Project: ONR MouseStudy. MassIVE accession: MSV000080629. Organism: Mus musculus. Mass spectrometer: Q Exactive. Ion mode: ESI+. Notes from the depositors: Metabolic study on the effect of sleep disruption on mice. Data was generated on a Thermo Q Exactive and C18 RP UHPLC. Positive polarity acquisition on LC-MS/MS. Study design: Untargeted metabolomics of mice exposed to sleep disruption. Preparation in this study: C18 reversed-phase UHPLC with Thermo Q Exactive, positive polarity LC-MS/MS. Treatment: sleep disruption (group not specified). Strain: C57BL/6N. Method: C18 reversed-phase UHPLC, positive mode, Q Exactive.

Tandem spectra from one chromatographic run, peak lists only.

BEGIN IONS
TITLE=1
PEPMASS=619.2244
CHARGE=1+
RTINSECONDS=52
63.9880 1
64.9311 1
70.0652 5
84.0811 1
86.0964 1
122.1570 1
126.0549 2
197.1898 1
261.0848 19
280.0226 2
321.1053 100
322.1090 15
401.7701 1
420.2100 2
473.2705 2
END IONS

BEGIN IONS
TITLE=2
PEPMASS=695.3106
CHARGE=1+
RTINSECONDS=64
56.9815 3
70.0652 3
75.0855 3
84.9337 3
91.1012 3
138.0545 4
181.0497 43
182.0553 5
207.0651 46
211.0945 23
290.9162 4
347.1324 15
389.1415 7
447.3464 4
489.0422 3
507.2039 36
508.2094 7
695.3105 100
END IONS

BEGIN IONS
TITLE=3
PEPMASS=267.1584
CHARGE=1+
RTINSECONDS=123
84.0809 53
95.0491 42
105.0699 40
107.0854 51
119.0855 50
123.0805 43
133.1011 39
135.0804 46
145.1013 53
147.1169 61
159.1166 37
161.0960 47
161.1326 50
171.1170 43
189.1273 85
203.1430 50
204.1375 58
205.1221 54
219.1376 45
231.1378 59
249.1475 64
267.1563 100
END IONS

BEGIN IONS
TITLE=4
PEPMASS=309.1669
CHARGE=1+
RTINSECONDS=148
67.0547 4
69.0701 7
70.0654 6
72.0811 5
81.0700 11
84.0809 9
86.0965 6
93.0700 8
95.0855 7
105.0697 5
107.0856 5
123.0806 5
126.0222 5
131.0856 6
133.1013 6
147.1169 5
203.1042 5
273.1847 5
291.1201 6
291.1576 5
291.1925 7
309.1666 100
END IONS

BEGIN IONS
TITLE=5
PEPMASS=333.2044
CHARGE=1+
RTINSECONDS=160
71.0495 56
81.0699 70
84.0807 91
86.0966 61
93.0697 59
95.0855 79
107.0855 70
109.1013 61
119.0854 55
121.1014 53
124.0759 55
135.1165 68
137.0965 53
145.1011 61
163.1119 78
191.1426 90
209.1536 76
220.0213 87
269.1897 100
287.2012 60
315.1322 71
315.1930 62
END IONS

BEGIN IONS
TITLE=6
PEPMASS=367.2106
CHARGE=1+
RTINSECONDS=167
70.0656 5
72.0810 5
81.0701 5
84.0810 10
86.0965 6
93.0697 4
95.0854 7
99.0802 4
107.0853 4
111.0804 5
119.0857 4
120.0803 4
123.0804 5
133.1008 4
139.0748 5
180.1018 5
289.1791 7
331.1904 5
333.0874 5
349.2003 10
350.2365 5
367.2090 100
END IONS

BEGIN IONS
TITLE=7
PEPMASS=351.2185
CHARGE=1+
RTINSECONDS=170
81.0701 85
84.0810 63
91.0540 41
93.0699 48
95.0494 45
95.0856 66
107.0858 52
109.1012 53
119.0856 56
121.1014 53
123.1168 44
133.1012 76
135.0805 39
196.0973 98
269.1908 66
286.1801 50
287.2029 49
297.1839 54
304.1895 79
315.1949 95
333.2090 67
351.2233 100
END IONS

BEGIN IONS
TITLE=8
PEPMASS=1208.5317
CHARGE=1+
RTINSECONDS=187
107.0856 2
126.0219 33
159.1167 2
193.0756 2
208.0632 9
209.1324 13
213.1634 4
227.1426 11
227.1796 3
241.1580 2
295.2058 3
319.2413 24
320.2445 4
337.2520 49
338.2557 8
462.2670 100
463.2695 19
480.2779 33
481.2817 4
498.2909 20
499.2908 4
511.8233 2
END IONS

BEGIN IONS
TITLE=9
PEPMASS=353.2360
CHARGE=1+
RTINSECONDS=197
69.0702 49
81.0701 80
93.0699 70
95.0856 100
105.0700 52
107.0855 66
109.1012 81
119.0858 65
121.1014 70
123.1168 74
133.1013 44
135.1168 93
137.0598 42
137.0964 42
145.1015 45
159.1168 51
211.1470 51
290.2116 85
308.2253 49
317.2119 66
334.2382 92
335.2248 96
END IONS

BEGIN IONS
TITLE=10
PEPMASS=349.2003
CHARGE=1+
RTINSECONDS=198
67.0547 26
81.0700 37
93.0699 30
95.0856 40
107.0855 33
109.1012 48
119.0853 20
121.1013 33
133.1011 27
135.1167 23
147.1168 28
148.0755 20
161.0962 20
253.0856 41
257.1900 40
267.1740 39
277.2164 39
285.1846 48
295.2283 20
303.1943 46
331.1895 49
349.1995 100
END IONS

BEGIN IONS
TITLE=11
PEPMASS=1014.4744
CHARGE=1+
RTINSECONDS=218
159.1169 4
213.1639 6
241.1953 3
245.1538 4
313.2164 3
337.2526 5
355.2634 100
356.2667 39
357.2702 10
373.2740 76
374.2770 30
375.2812 7
393.2105 3
408.3108 9
409.3145 5
411.2520 6
413.2664 26
414.2691 6
429.2356 6
429.2567 5
447.2437 8
527.1992 28
END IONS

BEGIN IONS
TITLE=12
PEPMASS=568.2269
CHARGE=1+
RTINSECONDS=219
81.0701 2
107.0857 3
145.1010 2
147.1167 2
180.1018 2
393.2106 31
394.2134 9
411.2209 74
412.2242 19
429.2314 51
430.2348 14
447.2419 43
448.2456 13
465.2516 4
491.1780 7
492.1807 2
509.1877 15
510.1912 5
527.1988 100
528.2022 25
545.2087 21
546.2117 7
END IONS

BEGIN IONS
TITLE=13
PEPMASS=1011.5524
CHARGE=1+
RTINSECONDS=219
95.0854 1
145.1010 2
159.1170 2
213.1635 3
227.1793 1
241.1965 2
245.1532 2
247.1681 1
313.2153 2
319.2426 3
337.2528 4
355.2634 100
356.2667 21
357.2715 1
373.2739 95
374.2772 22
391.2848 5
392.2881 1
408.3110 18
409.3143 4
426.3214 3
506.2742 2
END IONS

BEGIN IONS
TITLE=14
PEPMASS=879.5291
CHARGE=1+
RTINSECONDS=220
81.0701 2
95.0855 2
105.0699 3
107.0856 3
119.0855 2
121.1012 2
133.1012 3
145.1011 3
159.1169 4
199.1479 3
213.1638 6
215.1795 2
227.1792 4
241.1950 4
245.1537 3
261.1844 2
319.2422 3
337.2523 5
355.2635 100
356.2666 22
373.2739 52
374.2773 13
END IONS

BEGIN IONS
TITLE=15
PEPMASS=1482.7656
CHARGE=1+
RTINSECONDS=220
159.1170 2
199.1480 1
213.1637 3
227.1445 1
227.1795 2
241.1950 2
245.1534 2
247.1685 1
313.2153 2
319.2416 2
337.2525 4
355.2634 100
356.2666 16
373.2739 86
374.2773 13
391.2840 4
408.3107 15
409.3147 2
426.3211 3
506.2781 2
END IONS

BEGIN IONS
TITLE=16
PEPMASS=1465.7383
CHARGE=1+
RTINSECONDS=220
105.0699 1
107.0856 1
145.1011 2
147.1165 1
159.1169 2
199.1480 2
201.1638 1
213.1636 4
215.1797 1
227.1439 1
227.1795 2
241.1952 3
245.1534 3
247.1689 2
261.1841 2
313.2151 2
319.2416 3
337.2521 4
355.2633 100
356.2665 15
373.2738 81
374.2771 12
END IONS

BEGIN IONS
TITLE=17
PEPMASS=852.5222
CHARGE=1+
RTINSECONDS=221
121.1013 5
145.1013 4
153.0910 7
159.1166 5
167.1072 5
257.1896 6
265.2155 6
275.2002 47
276.2030 8
293.2105 90
294.2140 17
311.2210 100
312.2241 15
329.2323 8
337.2521 5
347.2431 33
348.2479 6
355.2633 89
356.2668 23
373.2740 68
374.2765 20
408.3116 10
END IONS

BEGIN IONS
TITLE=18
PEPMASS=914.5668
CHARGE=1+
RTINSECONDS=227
81.0698 2
107.0854 2
145.1011 3
147.1166 2
159.1171 4
211.1478 2
213.1641 2
231.1738 3
245.1535 2
247.1685 3
261.1841 3
319.2413 2
337.2526 4
355.2632 44
356.2662 12
371.2567 2
373.2737 100
374.2770 23
391.2836 4
408.3112 7
409.3139 2
427.2606 2
END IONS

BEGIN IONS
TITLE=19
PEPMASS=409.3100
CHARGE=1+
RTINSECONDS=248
81.0701 66
93.0700 49
95.0856 87
105.0698 41
107.0856 59
109.1012 48
119.0856 57
121.1012 64
133.1012 55
145.1010 41
147.1170 56
149.1322 41
157.1016 42
159.1170 76
161.1325 86
173.1324 76
175.1481 64
187.1482 58
197.1343 45
355.2637 37
391.2995 40
409.3060 100
END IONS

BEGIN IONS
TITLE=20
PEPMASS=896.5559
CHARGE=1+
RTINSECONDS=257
161.1322 5
175.1484 7
189.1636 6
195.1385 3
201.1635 3
229.1956 6
243.2107 3
335.2363 3
339.2698 11
353.2469 14
354.2482 3
355.2615 10
357.2790 100
358.2828 22
371.2574 17
373.2742 6
375.2892 8
389.2691 36
390.2732 7
392.3159 20
393.3174 4
424.3046 8
END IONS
